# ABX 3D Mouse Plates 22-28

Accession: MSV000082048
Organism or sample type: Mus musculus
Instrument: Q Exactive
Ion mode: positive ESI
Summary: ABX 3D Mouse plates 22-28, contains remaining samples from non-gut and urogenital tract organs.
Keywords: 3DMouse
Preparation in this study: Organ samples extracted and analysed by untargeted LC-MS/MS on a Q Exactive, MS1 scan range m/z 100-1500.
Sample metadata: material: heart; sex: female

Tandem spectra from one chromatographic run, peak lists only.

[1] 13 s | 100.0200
strong (>30%): 82.0139 58.9982
medium (5-30%): 77.0086 83.0145
weak (<5%): 59.9409 59.9990

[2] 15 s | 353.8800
strong (>30%): 207.0144 84.9114 206.0554 191.0405 185.9601 205.9287
medium (5-30%): 146.9816 203.9309 201.9332 192.0148 187.9567 196.8781 207.9874 169.9869 256.0165 86.9089
weak (<5%): 84.0809 212.8517 207.0510 86.0963 310.9921

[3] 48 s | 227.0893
strong (>30%): 227.0889
medium (5-30%): 195.0622 224.9279 203.9381 209.0773 208.9438 145.9302 185.9283 178.2160 96.9535
weak (<5%): 52.9083

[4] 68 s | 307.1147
strong (>30%): 307.1154 84.0445
medium (5-30%): 130.0499 177.0330 56.9782

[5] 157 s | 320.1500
strong (>30%): 320.1526 138.0221
weak (<5%): 120.0117 264.1064 182.0486 291.2352 196.9858 131.0060 86.0966

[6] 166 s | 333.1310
strong (>30%): 74.0604 232.2141 109.9591 162.9189 113.1203 155.8699 142.8560

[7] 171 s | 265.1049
strong (>30%): 265.1044
weak (<5%): 221.9470

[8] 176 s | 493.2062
strong (>30%): 493.2030
medium (5-30%): 86.0966 184.0735 72.0813 104.1073 260.2537 275.7617 143.8444 224.0737 100.8881 215.7784 70.0656

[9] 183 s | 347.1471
strong (>30%): 347.1461 136.0618
medium (5-30%): 203.0779 199.0774
weak (<5%): 61.8977

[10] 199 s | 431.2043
strong (>30%): 431.2044
medium (5-30%): 123.0807
weak (<5%): 124.0841 413.1980 325.7849 181.0689 201.2334 69.0107 82.0595

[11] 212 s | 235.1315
strong (>30%): 235.1311
medium (5-30%): 124.8820

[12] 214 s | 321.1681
strong (>30%): 321.1673
medium (5-30%): 277.1407 118.1500 297.7267 299.8721 183.1123 91.9106 181.0527 74.0742 136.0647
weak (<5%): 70.0655
